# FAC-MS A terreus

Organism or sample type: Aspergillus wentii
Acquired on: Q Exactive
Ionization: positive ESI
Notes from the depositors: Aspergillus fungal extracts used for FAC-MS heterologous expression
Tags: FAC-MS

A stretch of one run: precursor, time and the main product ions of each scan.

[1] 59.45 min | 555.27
555.2726;71
286.1877;16
285.1841;15
272.0671;13
271.1960;4
270.1927;22
269.1916;22
269.1788;7
268.1771;100
267.1738;94
227.1428;2
226.1306;4
225.1266;5
216.1096;2
215.1065;4
200.1147;2
199.1115;5

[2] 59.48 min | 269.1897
269.1895;100
254.1656;1
251.1790;1
241.1585;3
228.1492;2
227.1426;9
215.1430;3
214.1339;1
213.1270;13
200.1148;5
199.1115;39
189.1271;1
187.1115;1
185.0959;2
171.0802;5
158.0680;1
157.0646;8
145.0645;1
83.0861;2
55.0550;1

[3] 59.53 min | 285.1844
285.1841;100
268.1770;16
267.1736;88
257.1895;7
255.1724;4
254.1657;8
243.1736;4
243.1373;5
241.1580;7
239.1789;4
239.1422;8
229.1218;8
226.1300;4
225.1268;24
217.1219;5
215.1428;5
215.1062;18
213.1633;6
213.1268;10
211.1112;11
205.1221;4
199.1113;15
198.0985;4
197.0957;20
187.1114;5
171.0801;10
107.0856;4
81.0703;4

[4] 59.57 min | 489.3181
489.3184;97
464.0304;3
449.3020;100
449.2686;4
448.2906;10
447.2873;10
429.2993;3
386.8884;2
375.0975;3
318.7177;2
291.7873;3
186.8080;2
148.8686;4
138.0629;3
137.0595;3
135.1169;2
133.1010;3
109.1013;5
107.0858;5
96.0890;2
95.0859;3
93.0702;2
90.0555;3
83.0862;2
81.0704;3
72.9449;2
69.0705;5
57.0706;3

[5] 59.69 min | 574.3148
353.1202;13
352.1165;100
334.1061;4
323.0906;4
307.0952;3
269.1894;11
97.1016;3
95.0859;3
83.0860;4
81.0704;3
69.0705;4
67.0549;2

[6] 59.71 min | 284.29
284.2942;28
267.1738;100
257.1894;8
255.1739;5
254.1663;4
252.1506;3
243.1739;7
243.1376;3
241.1581;26
239.1422;5
238.1345;3
229.1220;5
227.1425;2
225.1270;15
215.1427;12
215.1063;19
213.1270;6
211.1115;9
201.1272;2
199.1113;9
197.0958;24
187.1115;9
185.0958;10
183.0802;2
173.0958;4
171.0801;40
145.0645;2
83.0860;3

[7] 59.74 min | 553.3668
286.1872;8
285.1841;69
284.1033;9
270.1926;14
269.1892;100
268.1772;8
267.1736;51
241.1580;2
239.1423;2
227.1424;4
225.1269;6
215.1061;4
213.1270;5
211.1109;2
199.1113;13
95.0858;3
81.0702;2

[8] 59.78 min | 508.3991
467.3479;3
467.3128;13
455.9024;4
389.2513;3
325.0874;3
291.7855;4
270.1689;36
253.1621;11
252.1588;100
195.1831;2
170.0802;3
153.1303;3
151.0750;3
148.8678;3
145.1660;2
113.9749;3
104.1071;5
102.0915;15
95.0859;3
90.0555;4
84.0811;4
57.0707;3

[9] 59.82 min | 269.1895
269.1894;100
254.1662;1
241.1583;3
228.1489;1
227.1426;9
215.1428;3
214.1320;1
213.1270;13
200.1147;5
199.1114;40
189.1270;1
185.0959;2
171.0802;5
158.0677;1
157.0646;8
145.0646;2
83.0860;2

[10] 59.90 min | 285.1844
285.1844;100
268.1775;13
267.1739;79
257.1896;7
255.1732;3
254.1664;5
249.1633;3
243.1731;4
243.1378;3
241.1586;12
239.1795;3
239.1422;5
238.1348;3
229.1221;8
227.1425;3
225.1271;21
215.1424;4
215.1064;18
213.1273;7
211.1116;9
205.1218;3
201.1269;3
199.1116;15
197.0960;17
187.1114;4
185.0957;6
171.0802;19
95.0858;3

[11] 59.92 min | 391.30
391.2993;31
373.2885;10
267.1733;14
266.1661;35
265.1584;21
261.1636;4
251.1426;5
249.1633;9
248.1555;10
247.1479;15
239.1434;9
221.1322;7
209.1322;5
173.0961;16
150.0263;6
149.0231;100
145.1009;5
123.1169;5
109.1013;8
107.0857;5
95.0859;11
83.0860;17
81.0704;12
71.0862;9
69.0705;48
67.0549;6
57.0706;13
55.0550;5

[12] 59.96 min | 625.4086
313.2731;3
301.1790;3
284.1762;6
277.2156;3
273.1840;3
269.1852;18
269.1530;4
268.1813;100
267.1736;6
255.1733;4
254.1613;6
253.1580;39
244.1770;3
243.1737;24
241.1581;4
239.1423;3
215.1060;19
173.0957;8
123.1167;3
121.1011;3
109.1013;4
97.1014;5
95.0857;6
93.0701;4
83.0859;4
81.0703;9
70.0657;6
69.0703;3

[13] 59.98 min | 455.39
424.3650;30
423.3616;100
405.3507;58
377.3192;27
339.2672;49
321.2565;27
281.2260;32
253.1944;30
215.1789;71
201.1633;31
199.1477;27
187.1478;36
161.1321;40
159.1164;40
147.1165;28
145.1009;24
135.1165;34
133.1010;28
123.1167;37
121.1011;43
119.0855;27
109.1013;46
107.0857;44
95.0858;63
93.0702;24
83.0860;34
81.0703;57
69.0705;60

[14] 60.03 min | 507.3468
475.3526;9
474.3490;30
467.3135;2
459.3259;3
435.2843;3
434.2808;12
433.2745;4
422.2770;18
421.2734;100
419.2884;2
418.2858;9
406.2826;3
405.2782;25
403.2623;6
393.2412;3
378.2168;3
377.2097;7
366.2134;6
365.2101;33
363.1936;4
349.2155;4
309.1481;4
307.1318;5
252.1586;3
83.0860;2
81.0703;3
69.0705;3

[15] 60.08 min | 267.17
267.1736;100
253.1581;16
252.1496;1
249.1633;5
239.1421;3
238.1338;1
237.1266;1
226.1329;1
225.1269;8
223.1109;1
213.1264;1
212.1196;1
211.1475;1
211.1110;6
209.0966;1
207.1163;1
199.1111;2
198.0989;3
197.1321;6
197.0957;22
195.0272;1
187.1107;1
183.1165;1
148.8675;1
113.9757;1
98.9844;4
81.0704;1
69.0704;1

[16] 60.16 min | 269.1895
269.1893;100
254.1660;1
241.1582;2
228.1490;1
227.1425;8
215.1427;3
214.1338;1
213.1270;13
200.1147;4
199.1114;40
189.1270;1
187.1114;1
185.0958;2
171.0801;5
157.0645;9
145.0645;1
83.0860;2

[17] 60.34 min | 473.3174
431.2918;2
417.2552;9
405.2780;5
403.2630;2
362.1950;20
361.1915;100
349.2148;3
306.1327;5
305.1296;27
249.0671;4
189.0906;2

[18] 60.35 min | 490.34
473.3175;5
450.3057;3
449.3015;11
435.2894;17
434.2804;5
422.2758;5
421.2733;32
418.2583;9
417.2550;35
393.2425;3
379.2258;29
365.2101;36
362.1947;17
361.1916;100
323.1632;16
309.1479;22
305.1295;11
253.0852;8
109.1014;3
95.0859;4
83.0860;3

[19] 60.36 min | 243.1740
243.1738;78
201.1271;3
187.1114;8
174.0990;9
173.0957;100
159.0801;3

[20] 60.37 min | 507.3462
475.3517;7
474.3485;29
467.3127;3
459.3260;4
435.2856;4
434.2811;14
422.2769;24
421.2733;100
419.2899;3
418.2863;10
406.2822;5
405.2786;27
403.2623;7
377.2102;6
366.2133;7
365.2100;29
363.1949;4
349.2160;5
309.1479;5

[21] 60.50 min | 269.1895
269.1894;100
254.1660;1
241.1583;3
228.2322;1
228.1481;1
227.1426;8
215.1427;3
214.1311;2
213.1270;14
200.1147;5
199.1114;40
189.1271;1
187.1114;1
185.0958;2
171.0802;5
158.0679;1
157.0646;9
145.0645;1
83.0860;2

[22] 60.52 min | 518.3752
473.3165;7
418.2589;7
417.2549;38
362.1943;17
361.1914;100
305.1297;11
148.8698;3
95.0858;4
81.0704;2

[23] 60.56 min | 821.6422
412.3287;19
411.3252;100
393.3150;5
341.2466;5
327.2299;2
315.2310;5
287.1999;9
285.1844;5
269.1897;5
267.1738;4
245.1531;3
191.1062;5
175.1112;2
123.1166;2
109.1014;4
95.0859;2
83.0860;6
69.0705;16
67.0548;2
57.0706;3

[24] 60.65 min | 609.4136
324.2880;2
286.1874;3
285.1842;26
269.1894;14
267.1737;13
243.1740;7
243.1378;3
229.1218;6
216.1095;7
215.1062;100
205.1219;11
199.1115;3
197.0956;3
173.0961;2
173.0591;3
109.1013;2
97.1014;3
95.0858;4
83.0860;4
81.0703;4
70.0657;2
69.0705;3

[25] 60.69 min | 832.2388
455.9029;7
415.0374;15
359.0276;39
356.0687;19
355.0688;100
344.9759;18
341.0157;7
312.2971;17
311.2939;7
299.0612;77
285.0092;54
283.0590;7
281.0507;57
269.1899;20
268.9774;17
239.0946;56
227.0218;13
225.0428;37
221.0841;77
184.0733;37
167.0552;25
149.0447;75
114.0734;6
91.0578;41
81.0704;8
73.0474;86
70.0657;7
69.0704;15

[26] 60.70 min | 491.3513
491.3516;3
449.3024;2
436.2925;11
435.2892;50
422.2770;8
421.2733;32
394.2461;2
393.2415;11
380.2294;22
379.2259;93
366.2138;18
365.2101;83
361.1913;5
353.2101;5
337.1786;10
324.1665;8
323.1632;54
310.1514;13
309.1478;100
297.1479;4
267.1010;7
254.0890;4
253.0855;36
109.1013;3
83.0860;4
81.0704;3
57.0707;5
55.0550;3

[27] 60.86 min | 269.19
269.1895;100
254.1663;1
251.1792;3
241.1583;2
228.1479;1
227.1426;8
215.1430;3
214.1311;2
213.1270;13
209.1321;1
200.1147;5
199.1114;38
189.1272;1
185.0958;2
171.0801;5
158.0679;1
157.0646;8
145.0647;1
83.0861;2
55.0550;1

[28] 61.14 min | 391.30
391.2993;27
373.2885;7
267.1736;14
266.1661;25
265.1582;16
249.1638;10
248.1532;4
247.1478;17
239.1428;6
225.1270;4
223.1479;6
221.1323;5
211.1484;6
209.1322;6
183.1167;6
173.0958;13
150.0266;7
149.0231;100
109.1014;5
107.0857;4
105.0700;5
95.0859;7
83.0860;17
81.0704;8
71.0861;8
69.0705;46
67.0549;4
57.0706;10

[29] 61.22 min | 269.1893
269.1894;100
254.1659;1
251.1788;2
241.1583;2
228.1488;1
227.1426;9
215.1427;3
214.1312;1
213.1270;13
200.1147;5
199.1114;39
189.1272;1
187.1115;1
185.0958;2
171.0801;5
157.0645;8
145.0645;2
83.0860;2

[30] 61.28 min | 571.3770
539.3830;5
538.3790;14
523.3558;6
496.3337;4
352.1169;2
284.1769;7
283.1688;3
270.1949;4
269.1877;22
269.1527;4
268.1817;100
267.1739;5
255.1737;4
254.1618;5
253.1582;42
239.1789;5
239.1427;5
216.1097;2
215.1063;20
81.0704;4

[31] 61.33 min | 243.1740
243.1739;73
187.1115;9
185.1169;2
174.0993;10
173.0958;100

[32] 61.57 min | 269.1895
269.1894;100
254.1651;1
251.1788;1
241.1583;2
228.2316;1
228.1501;2
227.1426;8
215.1429;3
214.1316;1
213.1270;14
200.1147;5
199.1114;37
189.1270;1
185.0958;2
171.0801;5
157.0645;8
145.0645;2
83.0860;1
55.0550;1

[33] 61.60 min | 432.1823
432.1815;100
416.1524;2
415.1481;1
121.1010;1
107.9211;1
107.9171;2
83.0859;1
81.0703;1
69.0704;2

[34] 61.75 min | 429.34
411.3251;26
393.3143;17
287.1998;10
269.1891;14
187.1480;9
185.1321;9
177.1270;11
175.1115;10
163.1478;8
161.1322;12
159.1167;13
149.1322;10
147.1165;14
145.1009;12
135.1166;11
133.1010;13
123.1167;10
121.1011;12
119.0855;12
109.1013;18
107.0857;22
105.0701;10
95.0858;24
93.0702;15
83.0860;42
81.0704;26
69.0705;100
57.0706;13

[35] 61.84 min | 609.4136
468.0469;2
455.8909;2
291.7762;3
286.1881;3
285.1843;26
269.1893;8
267.1737;8
243.1372;2
229.1218;9
216.1096;9
215.1062;100
205.1217;14
187.0750;3
173.0593;3
148.8690;3
148.8637;2
121.1009;3
113.9751;3
107.0856;2
97.1015;3
95.0858;11
93.0702;3
83.0859;4
81.0704;10
70.0657;11
69.0705;6
67.0549;3

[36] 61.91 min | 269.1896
269.1893;100
254.1661;1
241.1581;2
228.1490;1
227.1425;9
215.1428;3
214.1337;1
214.1318;1
213.1269;13
200.1145;5
199.1113;40
189.1269;1
187.1114;1
185.0958;2
171.0800;5
158.0677;1
157.0645;8
145.0644;2
83.0860;2

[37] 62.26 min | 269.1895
269.1893;100
254.1658;1
241.1582;2
228.1492;1
227.1425;9
215.1427;3
214.1319;1
213.1269;13
200.1146;5
199.1113;39
189.1269;1
187.1112;1
185.0958;2
171.0801;5
157.0645;9
145.0645;1
83.0860;1

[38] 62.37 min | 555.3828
286.1874;4
285.1838;16
270.1925;5
269.1893;8
267.1735;3
243.1377;3
229.1215;8
216.1094;11
215.1060;100
205.1215;6
197.0954;2
187.0746;3
173.0595;5

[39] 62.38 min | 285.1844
285.1842;100
268.1769;8
267.2105;3
267.1737;53
257.1897;4
255.1732;3
254.1660;11
243.1375;4
241.1579;3
239.1424;7
238.1345;3
229.1218;7
226.1304;4
225.1269;26
217.1220;2
216.1095;4
215.1062;41
213.1270;9
211.1111;7
205.1217;6
201.1271;4
199.1114;13
197.0959;7
187.1112;3
183.0803;5
173.0592;3
171.0802;5
81.0704;3

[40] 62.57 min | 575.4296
353.1194;6
352.1166;12
283.1687;5
276.2686;2
269.1885;4
267.1739;3
260.1722;4
259.1688;32
241.1582;16
203.1064;3
190.0942;8
189.0907;100
171.0801;5
97.1014;3
95.0860;3
83.0860;3
81.0703;5
69.0705;3

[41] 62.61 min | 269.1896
269.1894;100
241.1581;2
228.2315;1
228.1491;1
227.1426;9
215.1427;4
214.1317;1
213.1270;14
200.1147;5
199.1114;40
189.1271;1
185.0958;3
171.0801;5
158.0679;1
157.0645;9
145.0647;1
83.0860;1

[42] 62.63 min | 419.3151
419.3128;15
383.3304;2
365.3188;4
159.1167;2
157.1010;3
150.0265;7
149.0231;100
121.1010;3
109.1011;3
105.0700;4
95.0859;4
85.1016;46
83.0860;3
81.0703;4
72.0895;3
71.0861;82
69.0705;4
57.0706;41

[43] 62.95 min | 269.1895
269.1892;100
254.1655;1
241.1581;2
228.2321;1
228.1487;1
227.1424;8
215.1429;3
214.1313;1
213.1268;14
200.1145;4
199.1113;36
189.1271;1
187.1112;1
185.0958;2
171.0800;5
157.0644;8
145.0647;1
83.0860;1
55.0549;1

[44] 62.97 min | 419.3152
419.3118;13
150.0264;7
149.0230;100
109.1014;2
95.0858;4
85.1016;25
81.0704;2
71.0861;53
57.0706;28

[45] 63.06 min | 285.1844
285.1842;100
268.1774;8
267.2102;3
267.1738;49
257.1892;8
255.1731;3
254.1659;7
243.1737;5
243.1376;4
241.1582;6
239.1421;5
238.1347;3
229.1218;8
227.1425;2
225.1269;22
215.1425;4
215.1063;20
213.1270;7
211.1112;7
205.1221;3
199.1114;15
197.0958;14
187.1116;4
185.0957;3
173.0593;2
171.0801;9
109.1012;3
95.0857;2

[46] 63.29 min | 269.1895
269.1893;100
254.1655;1
241.1583;2
228.1466;1
227.1425;9
215.1427;3
214.1316;1
213.1269;14
200.1146;5
199.1113;38
189.1269;1
187.1115;1
185.0957;2
171.0800;5
157.0645;8
145.0644;1
83.0860;1

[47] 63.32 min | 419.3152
419.3130;18
150.0265;7
149.0232;100
95.0858;2
85.1017;27
81.0705;2
71.0861;53
57.0707;23

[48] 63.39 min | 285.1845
285.1841;100
268.1769;7
267.1737;40
257.1892;7
254.1658;6
243.1738;3
243.1373;5
241.1581;7
239.1424;4
238.1341;3
229.1217;12
225.1269;16
216.1095;8
215.1427;3
215.1062;59
213.1268;7
211.1111;6
205.1219;6
201.1266;3
199.1111;12
197.0957;10
187.1112;3
187.0749;4
183.0800;3
173.0594;3
171.0801;8
147.0803;2
95.0859;3

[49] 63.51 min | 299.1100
299.1094;95
281.1534;6
268.1768;17
267.1740;100
249.2630;3
211.0573;15
208.0261;3
167.0885;3
152.9060;4
148.8651;5
133.1008;4
124.9562;3
113.9750;4
112.1029;3
109.1012;4
97.1014;5
95.0856;4
91.1206;3
90.0548;3
83.0861;5
81.0705;7
77.8909;3
73.9848;3
73.0157;3
72.9445;3
69.0704;3
67.0549;3

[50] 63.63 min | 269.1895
269.1894;100
254.1657;1
241.1583;2
228.2318;1
228.1466;1
227.1426;8
215.1427;3
214.1337;1
214.1322;1
213.1270;13
200.1146;5
199.1114;36
189.1270;1
187.1113;1
185.0958;2
171.0801;5
158.0676;1
157.0645;8
145.0646;2
83.0860;2

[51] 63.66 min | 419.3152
419.3141;10
378.2998;2
150.0266;6
149.0231;100
85.1017;22
71.0862;42
57.0707;17
